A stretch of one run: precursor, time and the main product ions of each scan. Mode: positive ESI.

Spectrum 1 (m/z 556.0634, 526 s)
117.0891:999 186.1216:741 124.0873:331 81.0304:300 175.1323:275 291.2153:267 233.1751:208 244.1696:163 554.4418:163 115.0735:160 137.1058:154 389.2533:152 299.2614:146 553.2407:129 162.1375:123 435.3750:123 313.2671:112 85.0620:107 179.1774:104 166.1247:98 353.0226:98 487.3341:98

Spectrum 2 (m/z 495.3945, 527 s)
98.9833:999 267.1675:149 435.3568:115 116.9932:85 457.3417:74 436.3640:65 493.5260:35 493.2671:23 171.0127:20 322.2504:20

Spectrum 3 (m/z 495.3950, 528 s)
98.9828:999 435.3582:139 267.1751:115 268.1709:98 116.9943:74 493.5457:57 457.3525:45 436.3691:40 344.0966:39 123.1173:33 135.1167:33 457.3220:30 109.0991:28 222.1512:28 113.1317:27 159.1393:25 493.2302:25 236.1749:24 493.4934:24 117.0915:23 153.0811:23 203.1290:23

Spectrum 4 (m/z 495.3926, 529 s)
98.9832:999 435.3594:227 267.1697:162 116.9949:115 457.3366:64 493.2166:37 87.0447:36 493.5486:33 101.0952:24 457.3710:24 376.2724:22 165.1638:22 124.9449:21 147.0064:21 411.0752:21 285.1833:20

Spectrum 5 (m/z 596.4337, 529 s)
86.0600:999 117.0877:736 310.3105:693 593.5856:306 87.0419:298 215.1456:275 175.1329:260 133.0849:248 291.2164:225 144.1062:221 186.8008:197 539.0905:190 202.1457:178 233.1712:163 309.3232:163 459.8027:163 189.1367:151 311.2932:151 310.2480:143 177.1095:139 207.1316:139 577.4790:139

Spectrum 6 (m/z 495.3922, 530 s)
98.9836:999 435.3578:323 116.9918:221 267.1748:161 493.5598:56 457.3531:54 268.1835:51 493.2274:45 137.0120:36 436.3526:36 220.0936:34 433.2968:33 493.4337:30 452.8509:29 493.3865:28 133.0804:27 80.9743:26 313.2784:26 173.1139:25 210.1296:25 378.3877:25 363.2519:23

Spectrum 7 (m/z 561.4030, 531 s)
559.3817:999 561.3992:782 517.4105:490 559.4739:302 215.1463:202 175.1315:197 117.0919:185 124.0871:170 558.4911:165 84.0421:160 244.1644:150 87.0421:147 518.4202:132 515.3215:130 247.1329:122 171.1238:117 125.0912:115 310.3098:115 126.0925:102 186.1207:97 436.8282:97 178.0535:92

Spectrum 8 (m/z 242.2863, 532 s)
242.2846:999 85.1002:103 99.1167:22 100.9567:13

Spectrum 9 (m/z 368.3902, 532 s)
368.3930:999 366.3825:195 349.3120:143 256.2639:128 98.0621:105 97.0974:64 338.2678:64 266.9955:61 299.1834:61 228.2284:55

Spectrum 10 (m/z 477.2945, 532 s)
98.9837:999 267.1733:136 435.3619:135 116.9955:69 436.3616:43 268.1763:28 365.1690:22

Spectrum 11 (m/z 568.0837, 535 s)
117.0898:999 175.1338:965 565.5640:851 566.5617:458 282.2817:395 310.3119:386 299.3048:373 281.2947:313 146.1106:271 311.3111:235 233.1745:206 283.2834:165 118.0915:133 292.2234:133 101.0938:124 200.1237:124 234.1740:116 275.1798:104 371.2280:102 176.1404:85 165.1604:82 285.2640:80

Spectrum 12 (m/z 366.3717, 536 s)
366.3763:999 349.3539:154 81.0687:140 364.3615:127 97.0999:124 87.0449:121 83.0858:105 166.1622:92 125.0926:86 127.1159:83 125.1330:81 249.2588:81 111.0859:78 84.0811:73 212.1949:73 197.0632:70 282.2829:67 139.1087:65 310.3136:65 91.0562:62 128.0965:62 160.1230:62

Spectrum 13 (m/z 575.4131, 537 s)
175.1333:999 117.0881:977 186.1203:500 233.1727:395 115.0738:356 215.1458:347 145.1027:334 146.1147:312 573.3679:305 302.2083:280 349.2562:280 173.1203:188 447.2993:185 575.4170:185 291.2155:178 283.2607:172 99.0810:165 477.3915:162 81.0320:143 195.8136:140 320.2304:137 176.1382:127

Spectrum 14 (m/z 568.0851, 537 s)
282.2790:999 310.3110:942 117.0909:880 175.1338:632 565.5641:598 233.1762:304 566.5718:261 283.2879:203 311.3139:201 115.0774:188 327.3368:156 176.1375:154 146.1177:145 299.3062:136 291.2165:118 204.1533:105 166.1270:93 215.1727:93 234.1769:87 281.2971:87 349.2598:82 87.0423:65

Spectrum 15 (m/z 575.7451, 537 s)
117.0909:999 175.1334:431 186.1245:400 233.1740:373 215.1458:233 81.0308:165 559.4702:152 204.1543:142 244.1659:111 291.2225:109 352.2529:102 115.0754:77 273.1855:72 447.2791:65 561.4908:65 309.2280:64 146.1105:62 558.4677:61 187.1270:58 408.3051:55 101.0955:54 349.2596:54

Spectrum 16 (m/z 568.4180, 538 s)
310.3116:999 282.2814:997 117.0907:803 565.5680:570 175.1320:498 566.5698:401 146.1121:314 283.2862:256 327.3358:230 299.3024:215 204.1545:150 137.1041:116 309.3203:110 233.1711:105 311.3149:105 108.0859:102 101.0894:88 99.0798:70 115.0777:65 291.2153:64 312.3188:64 407.2854:61

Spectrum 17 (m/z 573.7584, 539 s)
117.0906:999 175.1327:564 186.1226:500 233.1730:380 291.2152:189 81.0275:174 215.1415:151 115.0740:132 204.1557:129 199.1323:127 108.0855:112 571.4473:110 572.0071:110 563.3724:105 545.3677:101 292.2217:94 234.1776:91 407.2963:83 279.2302:80 360.2528:75 367.3614:75 235.1664:72

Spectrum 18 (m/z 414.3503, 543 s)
414.3498:999 151.0743:542 191.1072:106 135.1195:94 145.1010:89 412.3687:74 150.0683:73 192.1100:65 164.0807:64 175.1509:63 123.0795:51 412.2815:43 119.0882:42 162.1321:41 189.0900:40 205.1231:39 152.0847:37 323.0569:36 148.1343:35 157.0798:32 111.1121:31 147.1143:31

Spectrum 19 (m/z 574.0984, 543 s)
117.0909:999 175.1335:826 215.1481:502 233.1768:500 186.1180:445 115.0762:363 572.0269:363 291.2165:324 81.0291:288 101.0959:276 176.1393:254 157.1128:185 166.1293:185 407.3032:176 447.2886:173 135.1211:170 281.2201:166 572.4514:164 244.1637:160 235.1665:157 118.0938:151 155.0990:151

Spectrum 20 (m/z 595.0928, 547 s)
175.1343:999 117.0917:784 310.3124:368 233.1741:324 186.1268:256 593.5842:224 87.0422:190 327.3437:180 273.1950:154 133.0804:151 204.1517:149 389.2755:139 244.1638:136 291.2181:122 487.3340:119 176.1363:112 215.1432:110 333.1976:105 118.0936:100 180.1047:95 115.0720:93 349.2574:93

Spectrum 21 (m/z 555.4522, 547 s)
555.4505:999 299.2557:310 87.0456:259 124.0882:222 373.3766:189 355.1943:149 133.0836:141 237.2220:141 537.4838:138 128.0700:135 99.0926:129 538.4874:121 552.3573:121 553.5208:113 235.1579:104 244.1593:104 313.2743:104 314.2900:104 519.5204:101 264.2719:90 108.0783:82 540.2234:82

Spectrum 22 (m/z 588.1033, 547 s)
175.1320:999 586.0486:515 117.0886:420 558.0120:283 233.1742:180 146.1132:172 115.0748:164 204.1574:163 494.0031:103 310.3170:93 407.3055:91 488.4175:91 393.9649:87 584.7644:85 118.0580:81 585.8978:77 197.1302:73 291.2120:73 351.2185:73 130.0847:67 154.1286:67 465.4934:67

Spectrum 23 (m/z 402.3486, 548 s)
402.3482:999 177.0924:238 137.0597:217 138.0650:123 136.0393:85 400.3604:81 400.4098:65 171.0181:60 400.2665:54 149.0669:51 192.1153:47 97.0579:45 261.1627:41 111.1153:40 255.2441:37 276.2101:37 97.0990:35 139.0702:35 145.0993:33 149.0963:31 221.1392:30 178.0916:28

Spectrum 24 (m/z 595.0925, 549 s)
117.0893:999 233.1749:385 175.1308:353 310.3086:254 291.2162:252 176.1358:219 186.1229:198 215.1496:176 87.0448:164 244.1647:152 118.0941:132 108.0850:127 177.1192:125 115.0733:124 157.1205:102 313.1999:90 81.0306:88 99.0788:86 524.3900:81 389.2544:78 407.3084:76 465.3270:74

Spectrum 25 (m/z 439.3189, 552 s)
98.9833:999 100.9879:131 439.3224:122 437.3803:80 116.9950:79 173.0217:58 267.1700:31 118.9992:26 437.2304:21

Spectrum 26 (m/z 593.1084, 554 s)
117.0910:999 175.1349:398 215.1459:275 81.0316:218 233.1749:213 204.1539:200 186.1227:157 87.0422:116 310.3128:114 291.2165:113 118.0921:104 244.1669:96 185.1271:85 273.1867:80 206.1408:66 214.1366:63 101.0920:62 331.2086:60 505.3342:59 234.1760:56 349.2643:55 311.2990:51

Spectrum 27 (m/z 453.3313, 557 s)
453.3351:999 187.0366:478 98.9836:406 451.3974:124 117.0907:105 83.0840:102 267.1820:93 194.1241:78 409.3359:78 413.3872:78 450.4144:78 185.1926:74 124.0887:71 174.0798:71 188.0439:71 192.1364:65 451.3424:65 283.1382:62 441.3121:62 115.0720:50 253.1263:50 450.3659:50

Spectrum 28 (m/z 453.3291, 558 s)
453.3352:999 187.0376:681 98.9837:563 435.3667:151 116.9933:144 451.5347:111 188.0413:108 411.3658:105 175.0567:85 284.8181:82 305.3229:82 166.0440:75 443.3453:72 351.2726:69 283.2524:65 450.3947:65 329.2815:62 430.3982:62 349.1893:59 451.3992:56

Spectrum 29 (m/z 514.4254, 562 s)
514.4258:999 98.9838:298 386.3958:127 512.5102:125 267.1732:88 493.4807:81 283.2645:79 435.3607:79 431.3593:75 116.9985:70 345.2995:64 497.4179:64 85.0981:63 151.1509:63 479.4034:63 467.4079:59 129.0782:57 286.2262:53 437.3774:52 498.3942:52 267.1312:50 475.4500:50

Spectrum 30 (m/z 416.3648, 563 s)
416.3649:999 151.0755:725 191.1054:199 152.0807:174 150.0677:92 177.0918:69 205.1232:42 137.0587:30 176.0802:27 135.0778:22 153.0762:21 414.3732:20 99.1124:20 145.1107:20 388.3433:19 413.4072:18 149.0968:17 219.1479:17 291.2802:15 178.0896:15

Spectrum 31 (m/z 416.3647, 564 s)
416.3651:999 151.0748:551 191.1070:128 150.0672:119 152.0798:116 177.0895:50 205.1234:24 164.0831:24 122.0732:21 173.0956:21 192.1107:18 123.0809:14 137.0588:13 135.0778:12 413.3819:11

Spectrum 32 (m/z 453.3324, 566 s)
453.3337:999 187.0342:616 98.9848:107 188.0399:87 411.3598:70 180.1039:54 451.3916:51 112.0792:42 99.1180:39 289.1549:37 112.9907:36 167.1173:35 97.1007:31 123.1159:31 131.0911:30 412.3690:30 80.9615:28 180.0860:28 268.3025:28 446.1079:28 451.2762:28 205.0440:27

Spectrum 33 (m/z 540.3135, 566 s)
282.2800:999 540.3143:863 537.5270:369 283.2873:272 481.2723:272 499.2781:244 249.0100:214 538.5402:203 299.3046:197 517.2868:164 287.0285:158 538.3537:158 101.0981:139 121.1004:136 235.0019:136 537.2507:136 281.3023:125 284.2990:117 102.1288:111 251.0034:105 187.0737:103 285.3101:103

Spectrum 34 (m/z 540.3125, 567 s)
282.2789:999 537.5368:902 538.5356:372 283.2773:313 281.2938:276 519.5032:241 500.2879:196 538.4568:186 250.9975:169 87.0421:165 264.9770:165 537.4224:162 256.2720:148 538.2496:138 253.0112:131 209.1189:124 266.2171:124 283.2456:124 254.0047:121 299.3026:117 463.2678:117 248.9847:114

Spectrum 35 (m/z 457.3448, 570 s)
387.0945:999 177.1266:765 455.3422:701 264.8503:680 153.0599:659 180.1108:659 199.1653:638 311.2697:616 151.1443:595 187.0354:553 222.1482:553 175.0629:531 124.0875:510 134.0976:489 85.1023:446 424.2399:446 123.1016:425 454.3356:404 89.0582:383

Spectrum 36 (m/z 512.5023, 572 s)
512.5077:999 494.4847:686 98.9833:611 267.1758:589 510.4340:477 510.3992:432 256.2615:418 239.2504:291 90.0649:268 239.1541:268 249.1254:261 457.3584:253 271.2825:246 154.0650:239 249.2505:216 282.2804:216 98.9644:209 285.2910:209 291.2120:209 495.2043:209 238.2573:201 439.1658:201

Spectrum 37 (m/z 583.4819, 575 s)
283.2644:999 265.2578:646 558.0142:301 540.4308:275 247.2442:240 581.4942:185 581.2758:162 243.0887:156 523.4058:127 415.4171:113 109.0800:110 185.1546:110 547.5146:110 266.2550:107 581.4525:107 113.1362:104 177.1707:101 267.1697:98 121.1047:96 125.0948:96 284.2650:93 524.2812:90

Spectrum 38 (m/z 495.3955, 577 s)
98.9835:999 435.3614:247 267.1722:201 436.3632:111 457.3418:101 116.9949:100 493.2288:65 85.1008:52 119.0940:50 265.1462:44 223.0986:37 268.1664:35 453.3331:34 377.1987:33 177.1678:31 194.1155:31 212.0365:31 87.0407:27 309.0831:27 152.9927:26 476.3760:26 478.5183:26

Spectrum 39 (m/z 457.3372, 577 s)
457.3415:999 455.3416:80 444.9953:71 149.0229:52 131.0659:49 301.1964:45 411.2921:42 168.1035:35 227.0891:31 454.3282:31

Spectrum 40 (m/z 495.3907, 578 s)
98.9835:999 435.3574:316 457.3424:169 493.2213:133 436.3618:131 267.1716:94 175.1448:82 311.1876:75 280.8750:71 493.5486:69 116.9962:64 152.9891:60 233.2458:60 145.0834:59 208.1364:59 133.0902:57 179.0160:57 437.3526:55 493.1246:53 87.0411:50 265.2503:50 176.1197:48

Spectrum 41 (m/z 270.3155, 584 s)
270.3170:999 120.8699:81

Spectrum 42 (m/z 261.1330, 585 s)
261.1305:999 251.9017:57 179.1035:53 102.0548:43

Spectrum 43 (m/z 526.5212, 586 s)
508.5113:999 526.5234:837 509.5121:423 270.2781:337 190.8982:183 523.5948:160 524.3199:157 285.3015:145 288.2881:145 451.4070:130 523.2421:130 268.2730:115 359.1122:115 286.3166:112 252.2587:106 510.5042:106 237.7903:92 188.9062:89 523.4382:89 524.4167:89 524.6016:89 523.5453:86

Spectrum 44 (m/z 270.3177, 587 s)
270.3143:999 85.1030:105 189.9995:52 209.1870:46

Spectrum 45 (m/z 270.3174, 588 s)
270.3156:999 142.0834:55 192.1346:40

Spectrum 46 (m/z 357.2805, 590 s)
355.2459:999 109.1020:760 147.1140:689 159.1190:605 163.1494:549 105.0684:422 195.1394:408 207.1377:394 339.2769:394 181.1185:380 215.1720:380 243.2129:380 300.0291:366 145.1046:352 177.1662:352 209.1488:352 211.1425:338 247.1779:338 355.3646:338 310.3034:323 179.1063:310 248.1752:310

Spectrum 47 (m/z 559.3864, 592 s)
559.3804:999 87.0422:205 557.3717:144 515.3215:138 516.3196:116 124.0820:113 279.2322:113 557.4708:89 557.4067:85 499.3778:73 125.0808:69 199.1729:67 260.8333:65 319.0374:65 123.1154:63 109.0978:61 124.0428:61 514.4997:61 146.0271:57 391.3583:53 145.1199:49 335.2937:49

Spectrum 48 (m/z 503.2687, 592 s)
457.2824:999 501.4034:946 501.3300:743 501.3669:554 478.4300:473 471.3630:392 407.2421:378 233.2224:351 487.2953:351 454.9952:338 165.0066:311 198.1824:311 399.2441:311 385.2256:297 438.3573:297 459.2742:297 107.9653:284 308.0996:284 501.2503:284 264.2765:257 168.0754:230

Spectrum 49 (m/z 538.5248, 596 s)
264.2677:999 282.2791:815 520.5093:568 265.2789:395 252.2664:233 521.5233:184 536.4499:178 535.4665:115 264.2120:112 311.2811:107 201.1458:96 386.3819:93 489.7409:91 520.4570:91 523.5190:91 372.1583:88 237.2423:85 322.2707:82 97.9318:80 467.7987:77 371.1467:74 182.1105:71

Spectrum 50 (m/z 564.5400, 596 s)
264.2687:999 561.3248:569 546.5235:432 562.3281:293 282.2773:285 265.2720:255 310.3078:205 124.9385:98 528.5142:96 252.2678:86 475.9382:83 237.1618:81 264.1967:81 562.5165:79 133.1025:73 515.3328:71 283.2572:68 559.4579:60 562.2370:58 126.1385:56 215.1676:56 285.2969:56

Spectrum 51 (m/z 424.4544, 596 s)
424.4521:999 87.0410:100 422.3457:82 175.0837:74 407.3318:74 255.2369:68 343.2375:68 422.3831:68 175.9789:63 176.1527:63 228.2272:63 379.3227:63 322.3571:60 422.3102:58 83.0849:53 343.1305:50 385.2594:50 405.3148:50

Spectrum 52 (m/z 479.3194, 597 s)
98.9837:999 479.3212:862 116.9938:258 477.2947:106 124.9366:104 268.1676:81 475.7878:78 166.0869:76 159.1182:63 312.1415:61 438.2410:58 476.3968:51 465.3819:48 477.4266:48 421.2079:46 435.3567:46 315.2849:43 433.1563:40 476.3246:40

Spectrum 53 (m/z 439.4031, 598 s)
439.4049:999 98.9834:615 87.0411:226 437.2425:226 437.3940:86 376.3147:72 122.0966:68 100.9863:67 407.1789:65 437.1872:61 383.3073:53 437.3245:49 164.1406:42 396.2601:42 137.1285:40 309.2407:40 316.2934:40 354.9671:40 382.3407:40 421.0021:40 436.3932:39 203.1262:37

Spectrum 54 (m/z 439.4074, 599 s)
439.4020:999 98.9834:571 437.2386:261 100.9874:227 437.1896:120 380.2770:67 311.2415:55 352.8024:49 87.0472:47 380.2094:47 437.7558:43 201.1048:39 268.1486:39 283.1774:37 285.2270:36 312.2527:36 437.3714:36

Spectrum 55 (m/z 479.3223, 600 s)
479.3284:999 98.9827:569 435.3613:106 267.1731:88 436.3590:77 135.1157:57 477.3855:57 412.9756:55 139.0748:43 124.9351:39 85.1021:36 387.3965:36 237.9181:34 114.1212:33 163.1093:33 477.2549:31 194.0775:30 268.1743:30 476.3846:30 440.3960:28 234.7382:25 283.1770:24

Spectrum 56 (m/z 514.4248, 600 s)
511.4472:999 496.4136:437 249.1861:425 469.3181:400 137.0579:350 413.1718:350 471.3308:350 512.4673:350 256.2608:337 470.4443:337 512.5074:300 180.8678:287 511.2731:287 451.3666:275 128.0663:262 497.4080:262 511.5746:262 363.1687:250 423.1797:250 512.3890:237 130.0860:225 313.2944:225

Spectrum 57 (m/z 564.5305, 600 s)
264.2663:999 561.3231:717 562.3321:713 282.2801:559 546.5176:559 547.5256:359 561.3692:149 310.3103:140 548.5491:112 546.4509:105 147.0964:93 283.2839:88 128.0833:79 547.6723:79 265.2665:75 327.3379:70 509.8540:70 252.2606:68 186.0844:65 505.2706:65 101.8758:63 180.1101:63

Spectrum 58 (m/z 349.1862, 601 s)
349.1823:999 347.1780:120 347.3357:117 345.0557:91 347.1209:55

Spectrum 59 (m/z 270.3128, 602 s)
270.3157:999 85.0994:169 226.2605:97 149.0928:72 267.7019:54

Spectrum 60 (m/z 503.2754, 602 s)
501.3870:999 501.3296:983 480.8568:840 457.2839:745 399.2428:713 500.4794:713 267.1749:682 415.2375:492 162.0890:476 164.1190:476 458.2621:476 500.3849:444 249.2301:412 311.2704:412 117.0887:396 321.2323:380 416.3251:365 305.9659:349 500.4378:349 240.2727:333 435.2159:333 432.3525:317

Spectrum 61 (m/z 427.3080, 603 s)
427.3022:999 425.3851:78 85.0978:71 165.0907:69 425.4480:69 90.9775:62 163.1082:62 234.1589:58 313.2597:58 205.1073:49 424.4799:49 261.0271:47 305.2118:47 311.0817:40 400.3448:36 425.3060:36

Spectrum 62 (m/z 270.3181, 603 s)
189.1111:999 134.9990:390 201.0848:322

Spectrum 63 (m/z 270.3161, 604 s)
270.3172:999 156.0113:168 85.1006:129 99.0433:98 268.2760:65 83.0095:59 170.0524:59 83.0831:51 109.1030:45

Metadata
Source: Homo sapiens
Acquired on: maXis impact HD
Material: stool (fecal swab)
Extract: 90% ethanol-water
Method: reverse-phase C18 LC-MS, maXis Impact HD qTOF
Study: American Gut Phase 1 - Metabolomics
Keywords: human, stool, fecal, metabolome
Repository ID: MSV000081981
